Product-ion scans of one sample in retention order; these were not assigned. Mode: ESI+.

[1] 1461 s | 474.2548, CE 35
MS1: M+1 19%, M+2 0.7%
229.0573	26
230.0619	9
246.1325	100
247.1981	25
324.0674	19
325.1538	12
342.0620	66
343.1095	35
438.2292	8
439.2313	12
440.2072	7
456.1778	73
457.1926	52
458.3069	6

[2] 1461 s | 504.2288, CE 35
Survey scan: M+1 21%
225.0221	4
244.0856	12
245.1364	8
262.0978	34
353.1839	100
371.1781	18
468.2643	9
469.2868	6
486.1821	72

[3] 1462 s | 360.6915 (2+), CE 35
148.0573	21
212.0257	8
230.1953	27
259.1058	13
277.1310	17
342.6799	22
343.3630	7
351.7919	71
378.1605	7
444.4078	22
473.3566	8
491.2526	77
555.3284	13
573.4020	100

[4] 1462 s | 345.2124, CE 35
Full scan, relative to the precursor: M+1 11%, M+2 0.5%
133.0319	15
185.0630	13
213.0485	100

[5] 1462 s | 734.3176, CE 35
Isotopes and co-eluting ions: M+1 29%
346.2479	6
358.1768	11
439.1723	3
441.1199	4
457.1566	11
475.1541	14
504.3065	7
534.3220	3
552.2288	16
560.3887	9
570.2557	65
588.2803	100
698.3912	4
716.3499	13

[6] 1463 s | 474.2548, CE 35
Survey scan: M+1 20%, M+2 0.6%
229.0812	27
230.1394	23
246.1362	88
247.2118	61
324.0273	12
325.1713	26
342.0850	40
343.1884	70
438.6639	9
439.4477	13
440.3207	12
456.3694	33
457.2175	100
458.1445	17

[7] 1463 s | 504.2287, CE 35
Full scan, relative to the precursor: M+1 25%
225.0972	3
244.0805	11
245.1207	7
262.0653	33
353.1476	100
371.1713	16
468.2176	8
469.1931	4
486.2489	65
487.1699	2

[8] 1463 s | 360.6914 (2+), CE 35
148.0586	13
230.1083	29
259.0963	12
277.1572	14
342.7458	20
343.3990	7
351.7993	75
444.3729	18
473.2514	8
491.2400	64
555.4694	13
573.3660	100
574.3306	9
619.5240	6

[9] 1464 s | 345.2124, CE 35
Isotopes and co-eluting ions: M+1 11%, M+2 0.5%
132.9874	22
134.0511	5
185.0513	10
186.1429	7
213.0581	100
214.0228	63
328.2200	3

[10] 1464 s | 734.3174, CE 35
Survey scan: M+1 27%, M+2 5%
346.2807	5
358.2388	9
441.1372	4
457.1281	13
475.2439	12
504.2266	6
542.1866	4
552.2300	15
560.3965	11
570.2350	66
588.2521	100
698.4024	5
699.4246	4
716.3229	14

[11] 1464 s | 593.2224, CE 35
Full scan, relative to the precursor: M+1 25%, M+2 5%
202.9487	2
244.1516	10
279.1432	4
315.0989	48
350.2021	8
370.0893	11
418.0509	15
428.0529	4
429.2672	6
446.1113	100
494.4167	4
575.2221	13
576.2515	2
584.2826	2

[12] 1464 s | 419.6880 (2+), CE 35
157.0789	7
184.9643	20
299.0988	14
327.6184	7
370.8028	97
410.0439	9
410.9038	7
442.2047	18
443.2495	6
540.2382	36
556.3701	23
654.3144	100
655.3522	7
691.2790	6

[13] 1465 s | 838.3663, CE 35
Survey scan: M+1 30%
442.2263	19
459.3148	2
540.3500	5
556.3320	2
593.4901	4
654.3309	3
675.3990	4
691.3643	4
697.5472	2
722.5081	3
740.4594	100
820.5272	4

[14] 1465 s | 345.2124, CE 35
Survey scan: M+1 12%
132.9558	22
134.0896	4
185.0446	13
186.1445	11
213.0347	100
214.0205	67
328.1957	4

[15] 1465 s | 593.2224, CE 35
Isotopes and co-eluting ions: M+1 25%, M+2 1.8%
244.0755	9
279.1914	4
315.0735	48
350.1647	11
369.9980	9
417.9896	12
428.0196	4
429.1744	5
446.1262	100
557.1840	3
558.2253	2
575.1887	12

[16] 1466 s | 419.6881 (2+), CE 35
157.0737	6
185.0439	15
299.1342	13
327.7479	8
370.8539	100
410.4673	10
442.2067	18
540.2594	36
541.3701	5
556.3408	18
654.3239	73
655.4599	7
691.3784	4
778.3757	5

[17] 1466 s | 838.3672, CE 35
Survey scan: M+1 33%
442.2629	14
459.2529	2
540.2183	7
593.4683	3
675.3008	5
691.3846	2
722.4963	2
740.5510	100
820.5806	3

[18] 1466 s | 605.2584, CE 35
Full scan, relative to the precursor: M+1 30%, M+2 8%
309.2157	23
327.2573	17
364.3448	11
382.3490	24
392.3376	26
410.2837	28
414.2828	13
420.3289	11
440.2615	100
458.2914	83
476.3375	14
546.7458	18
569.3702	21
587.3345	74

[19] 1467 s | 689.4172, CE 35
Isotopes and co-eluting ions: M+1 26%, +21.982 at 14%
213.0252	8
345.1695	100

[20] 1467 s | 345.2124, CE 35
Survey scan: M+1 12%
132.9619	24
134.0281	6
185.0274	12
186.0777	10
212.9915	100
214.1044	92
328.2161	4
329.2277	2

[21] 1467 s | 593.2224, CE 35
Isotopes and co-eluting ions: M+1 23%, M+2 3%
244.0882	9
279.1196	4
315.0571	58
350.1920	11
370.0704	9
418.1463	14
428.1435	6
429.2277	7
446.2032	100
494.4131	2
575.2290	14
576.2276	3

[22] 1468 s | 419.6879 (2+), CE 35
157.0623	11
185.0163	20
299.1823	16
327.6929	8
370.8115	100
410.5845	11
442.2340	16
443.2128	5
540.2645	41
556.4446	23
654.2875	81
655.4620	8
691.3975	7
778.3477	6

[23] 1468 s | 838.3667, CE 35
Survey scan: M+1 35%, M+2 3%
373.3065	5
442.3140	17
540.2849	2
593.3404	2
654.3544	4
675.3185	6
691.3802	2
697.5654	3
722.5900	3
740.5115	100
820.5471	3

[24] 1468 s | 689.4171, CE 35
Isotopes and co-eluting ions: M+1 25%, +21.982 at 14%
213.0733	7
345.1524	100

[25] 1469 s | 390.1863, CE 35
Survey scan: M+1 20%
148.0096	4
215.0418	13
243.0102	100
277.1032	3
371.6773	3
372.2906	6

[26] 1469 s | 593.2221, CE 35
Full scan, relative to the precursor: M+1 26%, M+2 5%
244.0120	7
279.1591	4
315.0972	39
316.1807	6
350.1390	10
370.0963	8
418.0660	11
419.0706	3
428.0641	2
429.1884	3
446.1181	100
447.1930	17
575.2518	11
576.3273	6

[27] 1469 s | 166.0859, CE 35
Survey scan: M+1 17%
120.0388	100
148.9743	10

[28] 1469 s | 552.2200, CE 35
258.0386	5
275.1921	4
386.2173	7
387.2040	4
404.3005	14
479.2717	7
485.7331	5
486.4617	3
493.4150	6
495.3161	3
502.5844	8
503.4326	100
534.8683	23
543.5751	28

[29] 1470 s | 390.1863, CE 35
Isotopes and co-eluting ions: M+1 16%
148.0350	4
215.1133	12
242.9976	100
277.1017	2
372.3029	8

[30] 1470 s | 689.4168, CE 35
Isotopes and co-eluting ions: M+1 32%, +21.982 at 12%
213.0837	5
345.1935	100

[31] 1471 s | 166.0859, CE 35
119.9424	100
148.9396	9

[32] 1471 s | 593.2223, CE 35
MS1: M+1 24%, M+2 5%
244.0191	8
279.0797	4
315.1242	39
316.2294	6
350.1223	11
369.9888	9
418.0687	13
419.1284	3
428.1184	4
429.2003	4
446.1068	100
447.1898	20
575.2216	10
576.2193	5

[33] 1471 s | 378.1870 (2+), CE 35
197.0694	2
214.0767	8
326.2585	3
360.6646	6
369.4072	100
370.3618	4
455.4073	3
542.3356	35
656.3972	6

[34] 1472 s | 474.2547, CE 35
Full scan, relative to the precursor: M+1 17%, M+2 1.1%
201.1609	3
229.1193	27
246.1746	100
296.0427	5
297.1517	5
324.1268	28
342.1037	75
410.0537	2
438.2181	9
439.2816	12
456.1776	83
457.3240	14

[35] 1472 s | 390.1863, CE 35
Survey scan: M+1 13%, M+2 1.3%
148.0380	4
215.0585	14
243.0373	100
277.1250	4
371.7224	3
372.3535	7

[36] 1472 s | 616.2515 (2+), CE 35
532.3316	11
543.4495	8
558.7401	56
567.4327	100
598.6348	17
599.4448	13
602.3171	9
607.4501	11
700.2901	25
828.3323	13
829.4284	26
957.4134	38
1085.5197	53
1086.5911	17

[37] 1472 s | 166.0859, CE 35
119.9599	100
148.9432	10

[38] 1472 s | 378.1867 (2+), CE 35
214.1307	9
326.2581	4
360.6907	8
369.3997	100
413.1637	3
524.4230	2
542.3951	36
656.4544	6

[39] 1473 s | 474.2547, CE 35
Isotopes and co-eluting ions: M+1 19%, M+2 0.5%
229.1093	28
246.1238	100
295.9903	4
297.2315	3
324.1377	24
342.0788	75
438.1375	8
439.1950	14
456.1743	73
457.3096	14

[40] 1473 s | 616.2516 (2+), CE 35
404.3601	7
500.3604	7
550.1984	7
558.7047	36
567.4583	100
598.4877	8
599.2040	11
607.5921	11
700.3558	20
828.2739	14
829.3774	25
957.4426	39
1085.4043	50
1086.5002	11

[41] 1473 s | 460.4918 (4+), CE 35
391.8655	7
408.5114	4
412.8977	7
423.2021	2
423.9648	12
444.9128	8
452.0066	30
489.8633	11
506.9010	6
522.2303	11
527.9407	6
559.0596	2
564.9917	100

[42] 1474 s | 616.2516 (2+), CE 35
386.3220	7
558.7857	34
559.4742	7
567.4995	100
598.6776	10
599.4756	16
607.6771	20
700.2518	20
828.3287	9
829.3420	17
957.4211	31
958.4702	14
1085.4678	43
1086.5032	24

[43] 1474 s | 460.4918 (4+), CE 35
392.1177	3
413.0370	5
417.1277	5
424.0552	8
428.7372	2
432.0287	2
445.0380	5
452.1469	29
489.8945	10
506.8803	3
522.3133	11
528.0446	6
565.0508	100

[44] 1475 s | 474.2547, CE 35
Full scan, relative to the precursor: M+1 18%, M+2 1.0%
201.0805	2
210.9941	3
228.1105	5
229.1093	33
246.1777	100
296.0399	4
297.1375	5
324.0579	28
342.1260	85
438.1163	9
439.1423	15
456.2014	90
457.3098	11

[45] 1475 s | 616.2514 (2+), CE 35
532.1999	10
543.3484	8
558.7305	36
567.4099	100
598.6907	12
599.4602	14
602.3882	9
607.5591	8
700.3026	20
828.2734	10
829.3876	24
957.5151	37
1085.4858	61
1086.4708	11

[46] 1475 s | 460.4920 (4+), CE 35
392.1013	4
412.9198	7
417.0872	5
423.8564	12
444.9287	6
452.0063	32
490.0410	9
507.0280	7
522.3525	8
527.9516	8
564.9648	100

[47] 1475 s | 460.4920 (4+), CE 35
392.0448	5
413.0176	6
416.9854	5
423.4611	4
424.0719	9
444.9898	5
452.0681	34
489.9942	14
506.9300	7
522.2697	13
527.9630	7
565.0004	100

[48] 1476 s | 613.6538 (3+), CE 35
373.2515	11
507.0049	12
550.1566	20
555.9650	100
559.1129	5
564.4846	5
565.1719	25
573.9284	9
602.1319	7
647.0577	17
647.6898	9
693.3968	5
725.0718	5
734.1979	50

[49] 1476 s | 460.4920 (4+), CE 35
391.9140	5
412.8261	7
417.0500	7
423.2906	2
423.9662	6
428.7622	2
444.9827	10
452.0219	30
489.8468	13
506.9398	7
522.2239	11
528.0020	6
564.9401	100

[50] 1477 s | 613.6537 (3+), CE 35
373.2906	9
506.9508	10
550.1779	18
556.0489	100
559.3792	4
565.1068	29
574.2226	10
647.1953	23
693.4760	4
725.1732	6
734.0060	26
734.7188	24
759.7394	4
846.7839	5

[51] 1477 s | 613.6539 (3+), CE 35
373.2457	11
506.9590	17
550.1407	16
555.9548	100
556.6139	7
558.9050	6
564.9761	27
574.0900	11
602.0795	6
647.2357	24
725.2023	7
733.9791	30
734.5851	17
846.7945	7

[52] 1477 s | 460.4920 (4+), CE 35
392.0409	6
412.9431	4
417.0762	5
424.0212	10
445.0715	7
452.0804	28
489.9229	11
506.8465	5
522.3142	11
528.0236	6
559.0513	2
565.0482	100

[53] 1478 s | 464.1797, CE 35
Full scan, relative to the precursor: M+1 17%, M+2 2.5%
209.0717	3
226.0199	7
227.0302	7
244.0277	68
287.0318	2
297.0889	15
298.1100	3
315.1719	100
369.8591	2
429.3197	4
446.1250	18
447.2516	7

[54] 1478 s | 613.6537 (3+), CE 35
373.2184	13
506.9409	13
550.1606	15
555.9897	100
559.2883	7
564.9661	27
574.0925	12
647.2415	28
693.4737	6
725.2714	8
734.2175	54
782.5783	4
846.9097	6
1833.1970	6

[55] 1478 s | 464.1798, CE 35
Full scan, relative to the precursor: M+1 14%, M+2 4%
209.0770	3
221.0937	3
226.0099	6
226.9978	9
243.9923	71
286.8150	3
297.1472	12
298.1747	2
315.0667	100
429.2912	4
446.1163	23
447.1467	8

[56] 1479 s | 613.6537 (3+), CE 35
373.2980	10
507.0182	11
550.2557	19
556.0328	100
557.1719	3
558.7294	4
564.9883	21
574.0804	12
647.2791	24
693.5043	5
725.6302	4
734.2496	45
735.2827	6
846.7690	4

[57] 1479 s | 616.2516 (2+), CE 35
532.2976	8
558.7377	28
559.4343	12
567.5587	100
599.2516	20
607.2527	7
607.8631	16
700.2964	18
828.3047	9
829.3561	18
957.4868	28
958.4515	11
1085.4888	43
1086.4747	17

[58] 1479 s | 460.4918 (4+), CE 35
392.0468	4
413.1242	4
417.0453	5
423.4054	4
424.1947	6
444.9695	3
452.2021	33
489.8624	10
506.9575	4
522.3651	11
527.9099	5
565.0443	100
674.3956	3

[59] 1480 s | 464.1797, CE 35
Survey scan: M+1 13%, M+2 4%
221.1592	3
225.9913	8
227.0808	7
244.0021	72
286.9346	3
297.0531	11
298.1627	2
315.0901	100
417.9809	2
429.2051	5
446.1317	21
447.1940	10

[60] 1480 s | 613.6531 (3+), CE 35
373.3354	11
506.9963	14
550.2698	13
556.0549	100
565.0123	24
574.1266	14
642.6034	4
646.9952	9
647.8109	11
693.4442	5
725.2655	8
734.1826	42
735.1566	9
846.8101	5

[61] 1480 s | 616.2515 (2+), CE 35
532.2499	8
550.1197	6
558.7118	31
559.5461	8
567.5458	100
599.2543	16
607.8409	15
700.3940	16
701.3911	6
829.4513	18
957.4544	30
958.4323	11
1085.4587	43
1086.4718	21

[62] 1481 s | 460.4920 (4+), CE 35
391.9549	3
411.6288	5
412.8428	4
417.0866	5
424.0477	12
445.0901	6
452.1783	38
489.9204	12
507.0767	5
522.3468	6
528.0087	7
565.0975	100
674.4158	8
788.7311	3

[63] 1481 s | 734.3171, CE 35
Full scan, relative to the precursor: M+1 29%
358.2136	14
457.1611	12
458.1858	9
475.2225	17
476.1968	9
552.2886	11
553.2822	12
560.3737	13
570.2219	54
571.3066	44
588.2696	100
589.3792	73
716.3790	13
717.3981	15

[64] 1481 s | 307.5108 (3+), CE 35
219.1203	5
247.0296	6
280.9054	3
286.6469	4
296.0013	5
329.3085	6
337.9254	48
402.9966	17
411.4995	100

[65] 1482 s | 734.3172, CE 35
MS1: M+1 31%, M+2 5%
359.2249	10
457.1610	20
458.1846	16
475.1371	17
476.0649	10
552.3065	15
553.3654	17
560.3187	9
561.2580	12
570.2438	57
571.3425	76
588.2481	87
589.3313	100
717.4042	17

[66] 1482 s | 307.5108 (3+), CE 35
219.1184	4
247.1519	6
286.7984	2
296.0887	5
301.8749	5
329.3282	5
337.9323	46
403.0193	14
411.4836	100
412.3900	7

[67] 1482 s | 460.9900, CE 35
219.0620	9
247.0989	7
337.8414	18
391.9876	8
395.0470	5
403.1227	4
404.1044	3
411.4693	29
413.1493	8
417.0811	6
424.1086	10
443.4996	11
445.0171	11
452.3271	100

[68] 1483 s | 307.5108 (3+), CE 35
219.0821	6
247.0536	5
286.6527	4
296.0358	5
329.3255	4
337.8953	45
402.9906	14
404.0579	3
411.4751	100

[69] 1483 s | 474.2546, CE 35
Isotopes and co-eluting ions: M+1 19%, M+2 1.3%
229.0960	27
230.1292	19
246.1446	100
247.1914	60
297.0735	7
324.0457	16
325.1312	21
342.1062	57
343.1249	69
439.1591	11
440.2965	14
456.1911	48
457.2198	95
458.2876	10

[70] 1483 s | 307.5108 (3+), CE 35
219.0912	5
247.0678	9
286.7150	4
296.0039	9
301.8727	7
329.3443	8
337.8890	65
339.0978	4
402.9772	15
403.8557	3
411.3405	100
411.9858	41

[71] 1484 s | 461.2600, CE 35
219.0787	13
247.0403	13
337.9054	19
392.3296	4
394.8620	5
403.8741	8
408.7844	3
411.5051	47
413.2547	6
417.0309	3
424.1783	6
443.4640	20
452.2953	100
453.0836	20

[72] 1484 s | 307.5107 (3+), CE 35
219.1241	4
247.0079	6
286.7374	3
295.9976	4
329.3534	8
337.8771	44
402.9416	12
411.4641	100

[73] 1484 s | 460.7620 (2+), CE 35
219.1626	14
247.0298	14
337.7870	23
411.4689	58
443.4849	17
452.3001	100
452.9313	23
489.4046	15
522.3483	10
565.0089	73
657.4229	26
674.4453	77
675.5010	21
788.5425	15

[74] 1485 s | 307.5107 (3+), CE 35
219.1078	5
247.0188	6
286.6838	3
296.0181	6
301.8952	4
329.4207	6
337.9199	45
402.7928	11
403.6107	8
411.5473	100

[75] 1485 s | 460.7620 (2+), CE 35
219.0644	12
247.0997	14
337.8962	18
411.5338	37
443.4874	12
452.4030	100
489.4394	16
522.3605	8
564.9534	32
565.7239	11
657.3469	16
674.4799	62
675.4522	19
788.5814	15

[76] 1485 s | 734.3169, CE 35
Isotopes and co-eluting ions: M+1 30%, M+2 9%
328.1003	3
346.1992	5
358.2422	9
441.2430	5
457.0721	14
475.2217	12
504.2461	6
534.3969	5
552.2275	18
560.4117	13
570.1861	61
588.2685	100
698.3539	6
716.2945	14

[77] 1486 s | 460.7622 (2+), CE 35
219.1385	14
246.9732	13
337.9479	23
411.4465	54
443.5929	13
452.4706	100
453.3996	12
489.4800	17
565.0732	39
657.4926	18
674.4465	67
675.4748	28
689.4797	9
788.5834	19

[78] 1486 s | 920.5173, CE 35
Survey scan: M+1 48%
489.3502	6
542.3914	6
543.4033	7
561.4316	20
660.5293	6
674.4295	9
677.5665	12
689.5523	29
770.5730	62
788.5528	100
833.2463	17
885.6007	7
902.7000	22
903.5809	83

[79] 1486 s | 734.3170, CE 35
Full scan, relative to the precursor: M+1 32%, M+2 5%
346.2261	4
358.1312	12
412.2427	3
441.1601	4
457.1514	14
475.2803	16
504.3291	5
542.2209	4
552.2467	13
560.3438	11
570.1881	68
588.2436	100
698.3207	4
716.2962	13

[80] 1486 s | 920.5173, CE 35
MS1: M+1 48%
543.4006	9
561.4376	16
674.4613	8
677.4589	20
689.4545	29
690.4224	11
770.5748	54
771.5960	23
788.5792	100
789.6205	44
885.5671	7
902.7682	19
903.5609	84
904.5742	41

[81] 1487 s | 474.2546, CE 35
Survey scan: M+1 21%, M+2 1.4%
229.0716	28
230.0848	16
246.1459	91
247.1890	53
324.2292	15
325.1945	25
342.1043	45
343.1776	73
438.2696	5
439.2218	11
440.2841	16
456.2303	39
457.2493	100
458.3082	15

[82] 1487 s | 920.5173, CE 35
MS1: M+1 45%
543.2969	6
561.5240	17
660.5342	6
674.4168	9
677.4686	19
679.4727	5
689.5551	25
770.5439	64
788.5480	100
832.9958	6
833.6167	7
885.5391	8
902.6547	21
903.6078	86

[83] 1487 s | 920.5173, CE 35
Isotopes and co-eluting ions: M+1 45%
543.3859	10
561.4058	14
674.5101	9
677.4620	23
678.5305	8
689.4678	27
690.5166	13
770.5825	54
771.5369	32
788.5483	100
789.5529	55
902.8121	19
903.5789	88
904.5399	47

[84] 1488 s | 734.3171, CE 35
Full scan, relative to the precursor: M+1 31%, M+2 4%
346.1996	6
358.2217	11
412.1647	3
441.1456	5
457.1885	13
475.2737	11
504.2875	5
534.2682	4
552.4335	15
560.3509	12
570.2344	65
588.2974	100
698.2629	7
716.2506	15

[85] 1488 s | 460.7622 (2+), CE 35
219.1621	12
247.0701	12
338.0374	25
411.5844	41
443.5459	14
452.5916	100
453.5116	12
489.3631	9
565.3329	12
657.5046	12
674.5127	53
675.5218	35
788.5584	11
789.6426	10

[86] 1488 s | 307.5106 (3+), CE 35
219.1822	5
247.1100	5
296.1313	4
301.9255	11
329.4500	6
337.8811	50
339.1458	3
387.8119	3
403.0016	10
404.0421	3
411.5214	100
412.4330	11
452.3797	4

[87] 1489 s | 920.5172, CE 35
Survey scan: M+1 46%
542.4810	6
543.3809	4
561.4758	16
659.6007	4
660.6111	6
674.5402	7
677.4582	23
679.4759	5
689.5678	24
770.6105	55
788.5390	100
885.6517	6
902.8278	25
903.6001	71

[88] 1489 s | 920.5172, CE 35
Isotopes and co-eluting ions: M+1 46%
561.4307	20
674.4811	10
677.5037	32
678.4855	13
689.5117	27
690.5264	12
770.5468	58
771.5234	36
788.5686	100
789.5303	58
885.5692	9
902.7548	20
903.6127	84
904.6039	54

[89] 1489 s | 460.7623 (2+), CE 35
219.0749	12
247.0491	11
337.9476	20
411.5642	35
443.5759	13
452.5398	100
453.4665	12
489.3718	9
565.1994	10
657.4863	15
674.4548	54
675.4653	26
788.5073	13
789.6075	8

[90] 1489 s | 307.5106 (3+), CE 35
219.0835	4
247.0547	5
292.5107	3
296.0310	6
301.9062	14
329.3466	5
337.9317	45
339.4997	4
396.5699	3
403.0063	8
403.9485	4
411.4993	100
412.4812	8
452.4972	5

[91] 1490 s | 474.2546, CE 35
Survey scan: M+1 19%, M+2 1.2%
228.2193	7
229.0756	28
230.0023	23
246.1183	100
247.1242	58
324.0574	20
325.1349	25
342.0358	58
343.1584	64
439.1795	18
440.1827	18
456.1571	52
457.1501	100
458.1737	19

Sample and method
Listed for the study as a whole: food metagenome, blank sample
MS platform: LTQ-FT (Thermo Fisher Scientific)
This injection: food: Cheeses (processed); organism: food metagenome
Project: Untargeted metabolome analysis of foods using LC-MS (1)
